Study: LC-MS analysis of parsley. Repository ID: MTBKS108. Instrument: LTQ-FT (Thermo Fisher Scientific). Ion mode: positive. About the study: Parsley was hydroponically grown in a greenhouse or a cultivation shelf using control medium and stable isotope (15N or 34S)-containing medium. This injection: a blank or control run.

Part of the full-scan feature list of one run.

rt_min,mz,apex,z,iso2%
100.63,644.4368,4.1e3,-,-
100.67,472.2755,9.6e3,-,-
100.67,381.0561,9.4e3,-,-
100.67,789.3103,8.9e3,-,-
100.67,616.4788,6.4e3,-,-
100.67,390.2125,6.1e3,-,-
100.67,528.3902,5.3e3,-,-
100.67,640.3904,5.0e3,-,-
100.70,540.3021,9.6e3,-,-
100.70,600.4475,9.5e3,-,-
100.70,378.2124,9.2e3,-,-
100.70,920.8683,8.7e3,-,-
100.70,570.4581,8.2e3,-,-
100.70,519.5875,8.1e3,2,-
100.70,334.8688,7.7e3,-,-
100.70,425.0233,7.6e3,-,-
100.70,486.3795,7.6e3,-,-
100.70,604.4060,7.0e3,-,-
100.70,315.7332,6.8e3,-,-
100.70,608.3286,6.4e3,-,-
100.70,394.6656,6.4e3,-,-
100.70,546.3125,6.3e3,-,-
100.70,538.3226,5.9e3,-,-
100.70,574.4319,5.5e3,-,-
100.70,730.5110,5.1e3,-,-
100.70,566.3543,4.9e3,-,-
100.70,522.3282,4.8e3,-,-
100.74,538.2864,9.6e3,-,-
100.74,391.2845,9.3e3,-,-
100.74,504.2808,8.7e3,-,-
100.74,616.4425,8.3e3,-,-
100.74,364.2331,7.5e3,-,-
100.74,618.3490,7.0e3,-,-
100.74,476.2493,6.5e3,-,-
100.74,670.3652,5.7e3,-,-
100.74,632.4018,5.5e3,-,-
100.74,480.2444,5.1e3,-,-
100.74,556.4580,4.9e3,-,-
100.74,634.3805,4.9e3,-,-
100.77,568.3339,9.5e3,-,-
100.77,542.3177,8.6e3,-,-
100.77,614.3386,7.8e3,-,-
100.77,581.6262,7.7e3,-,-
100.77,602.4270,7.4e3,-,-
100.77,488.2859,7.4e3,-,-
100.77,532.4212,7.1e3,-,-
100.77,526.2383,6.7e3,-,-
100.77,745.5407,6.7e3,-,-
100.77,324.2018,6.5e3,-,-
100.77,382.2436,6.5e3,-,-
100.77,492.3171,6.5e3,-,-
100.77,581.6335,6.0e3,-,-
100.77,650.0533,6.0e3,-,-
100.77,380.2280,6.0e3,-,-
100.77,488.3587,5.6e3,-,-
100.77,450.2238,5.5e3,-,-
100.77,516.7262,5.4e3,-,-
100.77,190.5285,5.3e3,-,-
100.77,422.2751,5.0e3,-,-
100.77,616.4066,4.8e3,-,-
100.77,409.2927,4.6e3,-,-
100.81,584.3281,8.7e3,-,-
100.81,490.2652,7.9e3,-,-
100.81,544.3851,7.5e3,-,-
100.81,334.8639,7.1e3,-,-
100.81,500.2709,7.0e3,-,-
100.81,356.4698,6.9e3,-,-
100.81,544.2968,6.7e3,-,-
100.81,688.4633,5.9e3,-,-
100.81,630.4221,5.8e3,-,-
100.81,656.4737,5.6e3,-,-
100.81,716.5316,5.3e3,-,-
100.81,502.3381,4.8e3,-,-
100.81,372.3295,4.5e3,-,-
100.84,414.2336,9.3e3,-,-
100.84,534.3277,9.1e3,-,-
100.84,345.2822,9.0e3,-,-
100.84,582.3490,7.5e3,-,-
100.84,628.4794,6.4e3,-,-
100.84,408.2594,6.4e3,-,-
100.84,592.3698,5.7e3,-,-
100.84,546.2914,5.4e3,-,-
100.84,328.2849,4.7e3,-,-
100.84,546.3999,4.4e3,-,-
100.88,546.3277,7.4e3,-,-
100.88,526.3227,5.9e3,-,-
100.88,462.3060,5.8e3,-,-
100.88,718.4242,4.9e3,-,-
100.91,514.4106,7.9e3,-,-
100.91,404.2282,7.1e3,-,-
100.91,594.3491,7.0e3,-,-
100.91,424.2543,6.6e3,-,-
100.91,640.5883,6.3e3,-,-
100.91,622.3804,5.9e3,-,-
100.91,474.2701,5.5e3,-,-
100.91,626.5727,5.1e3,-,-
100.94,564.3384,8.4e3,-,-
100.94,636.3599,8.2e3,-,-
100.94,556.2970,7.6e3,-,-
100.94,604.3696,7.5e3,-,-
100.94,638.3386,7.3e3,-,-
100.94,499.2521,6.6e3,-,-
100.94,604.3338,6.5e3,-,-
100.94,594.3123,5.9e3,-,-
100.94,334.8570,5.7e3,-,-
100.94,429.2611,5.4e3,-,-
100.94,443.2253,5.1e3,-,-
100.94,394.2071,4.5e3,-,-
100.94,350.2177,4.5e3,-,-
100.94,516.3895,4.3e3,-,-
100.98,660.5055,7.4e3,-,-
100.98,391.2845,7.4e3,-,-
100.98,672.5047,6.7e3,-,-
100.98,844.0879,6.4e3,-,-
100.98,1118.8719,6.2e3,-,-
100.98,696.3821,6.0e3,-,-
100.98,666.3702,5.9e3,-,-
100.98,678.3696,5.2e3,-,-
100.98,716.4955,4.8e3,-,-
100.98,476.3217,4.3e3,-,-
101.01,739.6564,8.7e3,-,-
101.01,642.4948,8.2e3,-,-
101.01,596.3283,7.5e3,-,-
101.01,558.4371,7.5e3,-,-
101.01,450.2335,6.2e3,-,-
101.01,450.7878,5.6e3,-,-
101.01,688.5007,5.5e3,-,-
101.01,640.5608,5.2e3,-,-
101.01,662.4121,4.9e3,-,-
101.01,356.4594,4.7e3,-,-
101.01,588.4110,4.6e3,-,-
101.04,496.2758,8.6e3,-,-
101.04,528.4264,8.1e3,-,-
101.04,658.4894,7.8e3,-,-
101.04,556.4210,7.7e3,-,-
101.04,561.6344,7.5e3,-,-
101.04,362.2174,6.6e3,-,-
101.04,632.4375,6.1e3,-,-
101.04,198.1854,5.3e3,-,-
101.04,562.3588,5.2e3,-,-
101.08,502.2951,9.2e3,-,-
101.08,434.2387,8.0e3,-,-
101.08,472.3997,7.0e3,-,-
101.08,518.3330,6.6e3,-,-
101.08,660.4694,6.1e3,-,-
101.08,676.5008,5.4e3,-,-
101.08,662.3746,4.3e3,-,-
101.11,380.2280,9.0e3,-,-
101.11,508.2758,8.9e3,-,-
101.11,1112.9332,7.9e3,-,-
101.11,381.0541,7.8e3,-,-
101.11,658.5115,7.6e3,-,-
101.11,458.3842,7.4e3,-,-
101.11,425.0252,6.5e3,-,-
101.11,408.2849,5.6e3,-,-
101.15,392.3138,8.6e3,-,-
101.15,602.4635,7.9e3,-,-
101.15,586.4321,7.8e3,-,-
101.15,602.3386,7.3e3,-,-
101.15,446.2387,7.2e3,-,-
101.15,224.1857,6.4e3,-,-
101.15,552.3019,6.3e3,-,-
101.15,554.1767,6.0e3,-,-
101.15,564.2779,4.8e3,-,-
101.15,450.2238,4.5e3,-,-
101.15,600.4839,4.4e3,-,-
101.18,381.0606,7.5e3,-,-
101.18,654.3703,6.1e3,-,-
101.18,658.4535,6.1e3,-,-
101.18,604.4429,6.0e3,-,-
101.18,572.4163,5.4e3,-,-
101.18,606.3116,4.5e3,-,-
101.18,582.5455,4.4e3,-,-
101.22,618.4579,8.4e3,-,-
101.22,530.4057,7.8e3,-,-
101.22,750.9885,5.5e3,-,-
101.22,604.4784,4.9e3,-,-
101.22,670.4897,4.8e3,-,-
101.25,614.4839,8.5e3,-,-
101.25,390.2489,7.8e3,-,-
101.25,622.3441,7.3e3,-,-
101.25,500.3952,6.8e3,-,-
101.25,630.4224,5.9e3,-,-
101.25,378.2488,4.9e3,-,-
101.25,524.2707,4.7e3,-,-
101.29,590.3907,8.8e3,-,-
101.29,352.1967,8.2e3,-,-
101.29,406.2436,7.8e3,-,-
101.29,610.5781,7.8e3,-,-
101.29,418.2439,7.6e3,-,-
101.29,554.3176,7.3e3,-,-
101.29,518.2959,6.8e3,-,-
101.29,334.8673,6.3e3,-,-
101.29,396.2230,6.0e3,-,-
101.29,592.3690,5.8e3,-,-
101.29,576.4111,5.5e3,-,-
101.29,574.4687,5.2e3,-,-
101.29,640.4794,5.2e3,-,-
101.29,614.4278,5.2e3,-,-
101.29,998.2878,5.2e3,1,-
101.29,598.4689,5.0e3,-,-
101.29,666.4066,4.9e3,-,-
101.29,588.3750,4.6e3,-,-
101.29,594.3130,4.3e3,-,-
101.29,1369.3845,4.2e3,-,-
101.32,462.2701,9.7e3,-,-
101.32,480.1713,8.6e3,-,-
101.32,751.7737,8.4e3,-,-
101.32,390.2125,7.6e3,-,-
101.32,686.5215,7.2e3,-,-
101.32,957.1269,6.7e3,-,-
101.32,488.3587,6.7e3,-,-
101.32,506.2601,6.7e3,-,-
101.32,576.3018,6.6e3,-,-
101.32,560.3802,6.5e3,-,-
101.32,512.4312,5.8e3,-,-
101.32,460.3273,5.4e3,-,-
101.32,418.2802,5.4e3,-,-
101.32,500.3587,4.9e3,-,-
101.36,789.3090,8.9e3,-,-
101.36,460.2910,7.5e3,-,-
101.36,646.4896,5.9e3,-,-
101.36,546.4006,5.4e3,-,-
101.39,490.3015,8.6e3,-,-
101.39,534.2915,7.9e3,-,-
101.39,484.4003,7.8e3,-,-
101.39,611.6054,7.8e3,-,-
101.39,544.2970,6.6e3,-,-
101.39,630.4585,6.1e3,-,-
101.39,460.4350,6.0e3,-,-
101.39,676.3760,5.9e3,-,-
101.39,700.5361,5.8e3,-,-
101.43,327.2716,9.6e3,-,-
101.43,686.4844,7.1e3,-,-
101.43,470.3843,6.9e3,-,-
101.43,592.3334,6.9e3,-,-
101.43,520.9669,6.5e3,-,-
101.43,1118.8714,6.4e3,-,-
101.43,618.3487,5.0e3,-,-
101.46,586.3437,9.3e3,-,-
101.46,384.3473,8.5e3,-,-
101.46,334.8605,8.1e3,-,-
101.46,590.3546,7.8e3,-,-
101.46,606.3855,7.4e3,-,-
101.46,450.7882,6.8e3,-,-
101.46,680.3860,6.8e3,-,-
101.46,425.0116,6.2e3,-,-
101.46,700.5004,5.8e3,-,-
101.46,497.2359,5.4e3,-,-
101.46,610.3803,5.2e3,-,-
101.46,793.4425,5.1e3,-,-
101.46,684.5056,4.5e3,-,-
101.49,376.3185,9.5e3,-,-
101.49,564.3018,7.9e3,-,-
101.49,598.3443,7.3e3,-,-
101.49,574.3953,6.9e3,-,-
101.49,776.2333,6.6e3,-,-
101.49,480.2444,6.0e3,-,-
101.49,672.4677,4.8e3,-,-
101.49,744.5262,4.7e3,-,-
101.49,616.3551,4.7e3,-,-
101.49,730.5108,4.6e3,-,-
101.49,442.0320,4.2e3,-,-
101.53,618.4217,8.4e3,-,-
101.53,520.3122,7.8e3,-,-
101.53,578.3178,7.6e3,-,-
101.53,570.4581,6.8e3,-,-
101.53,654.5763,6.6e3,-,-
101.53,682.4016,5.3e3,-,-
101.53,574.4320,5.2e3,-,-
101.56,482.4252,9.3e3,-,-
101.56,526.4322,7.2e3,-,-
101.56,516.3170,6.6e3,-,-
101.56,336.3158,6.4e3,-,-
101.56,560.4161,6.0e3,-,-
101.56,336.3214,5.7e3,-,-
101.56,566.3544,4.9e3,-,-
101.59,920.8505,8.7e3,-,-
101.59,640.3550,7.1e3,-,-
101.59,578.3544,6.4e3,-,-
101.59,844.0876,6.2e3,-,-
101.59,488.3950,5.1e3,-,-
101.59,546.2917,4.2e3,-,-
101.63,326.3054,8.9e3,-,-
101.63,502.2971,8.6e3,-,-
101.63,391.2846,8.6e3,-,-
101.63,407.2796,8.2e3,-,-
101.63,512.4312,5.5e3,-,-
101.63,422.2745,5.5e3,-,-
101.63,714.3932,5.3e3,-,-
101.63,1057.2982,5.0e3,-,-
101.63,472.3636,4.9e3,-,-
101.63,718.5485,4.6e3,-,-
101.63,345.2819,4.2e3,-,-
101.66,502.2907,8.8e3,-,-
101.66,663.4547,8.7e3,-,-
101.66,1286.1701,6.4e3,1,-
101.66,594.3493,6.2e3,-,-
101.66,315.7279,5.7e3,-,-
101.70,520.2137,9.1e3,-,-
101.70,526.2865,8.7e3,-,-
101.70,560.7590,8.2e3,-,-
101.70,698.6308,6.7e3,-,-
101.70,638.3382,6.1e3,-,-
101.70,542.4058,5.6e3,-,-
101.70,560.3067,5.1e3,-,-
101.70,498.2916,4.4e3,-,-
101.70,544.3852,4.3e3,-,-
101.73,574.4686,6.7e3,-,-
101.73,552.3386,6.6e3,-,-
101.73,506.3332,5.9e3,-,-
101.73,634.3809,5.5e3,-,-
101.73,532.3486,5.0e3,-,-
101.77,409.2772,9.2e3,-,-
101.77,434.2751,9.1e3,-,-
101.77,614.4993,7.4e3,-,-
101.77,600.3234,6.2e3,-,-
101.77,680.4531,6.1e3,-,-
101.77,616.4066,5.4e3,-,-
101.77,517.2622,5.0e3,3,-
101.77,532.3121,5.0e3,-,-
101.77,428.3738,4.4e3,-,-
101.80,660.5053,6.4e3,-,-
101.80,576.3386,6.4e3,-,-
101.83,470.2600,9.2e3,-,-
101.83,394.2439,9.1e3,-,-
101.83,920.8331,8.9e3,-,-
101.83,391.2847,7.3e3,-,-
101.83,502.2801,6.4e3,-,-
101.83,404.2647,5.7e3,-,-
101.83,686.5216,4.5e3,-,-
101.83,440.2493,4.4e3,-,-
101.83,476.3223,4.3e3,-,-
101.87,427.3782,8.3e3,-,-
101.87,588.4477,8.3e3,-,-
101.87,616.4791,7.0e3,-,-
101.87,558.4368,5.6e3,-,-
101.87,789.3215,5.3e3,-,-
101.87,440.3015,4.2e3,-,-
101.90,502.3008,9.4e3,-,-
101.90,348.2019,7.3e3,-,-
101.90,582.3125,7.1e3,-,-
101.90,482.4053,6.8e3,-,-
101.90,404.2279,6.8e3,-,-
101.90,626.5729,6.6e3,-,-
101.90,850.0361,6.5e3,-,-
101.90,668.6197,6.5e3,-,-
101.90,718.4240,5.9e3,-,-
101.90,544.2972,5.5e3,-,-
101.90,366.2125,5.5e3,-,-
101.90,604.4785,5.3e3,-,-
101.90,324.2019,4.8e3,-,-
101.90,656.5828,4.2e3,-,-
101.94,630.4941,7.1e3,-,-
101.94,538.3228,6.2e3,-,-
101.94,646.4898,5.9e3,-,-
101.94,524.5038,5.4e3,-,-
101.94,550.3597,5.4e3,-,-
101.94,315.7250,5.2e3,-,-
101.94,674.5201,4.1e3,-,-
101.98,381.0478,7.8e3,-,-
101.98,526.4318,7.7e3,-,-
101.98,548.3437,6.8e3,-,-
101.98,558.4008,6.5e3,-,-
101.98,526.3232,6.2e3,-,-
101.98,957.1255,6.1e3,-,-
101.98,474.3067,5.4e3,-,-
101.98,696.3804,4.5e3,-,-
101.98,470.3843,4.3e3,-,-
102.01,336.2018,8.4e3,-,-
102.01,632.4377,6.8e3,-,-
102.01,546.3280,5.0e3,-,-
102.01,664.3913,4.3e3,-,-
102.05,608.3647,8.7e3,-,-
102.05,530.4421,8.5e3,-,-
102.05,534.2920,6.7e3,-,-
102.05,642.4584,6.7e3,-,-
102.05,998.2901,6.7e3,-,-
102.05,435.3946,6.4e3,-,-
102.05,564.2774,6.2e3,-,-
102.05,630.4217,6.2e3,-,-
102.05,660.4682,5.4e3,-,-
102.05,658.5100,4.8e3,-,-
102.08,494.2602,6.8e3,-,-
102.08,703.2138,6.0e3,-,-
102.08,518.3322,5.7e3,-,-
102.08,626.4999,5.2e3,-,-
102.08,462.2336,4.8e3,-,-
102.08,665.4619,4.2e3,-,-
102.12,492.2809,9.6e3,-,-
102.12,542.4420,8.0e3,-,-
102.12,398.2390,7.2e3,-,-
102.12,334.8550,6.2e3,-,-
102.12,506.3332,5.3e3,-,-
102.12,616.3547,5.3e3,-,-
102.12,614.4265,4.9e3,-,-
102.12,480.3170,4.9e3,-,-
102.12,730.5106,4.5e3,-,-
102.12,556.4212,4.4e3,-,-
102.15,536.3069,8.9e3,-,-
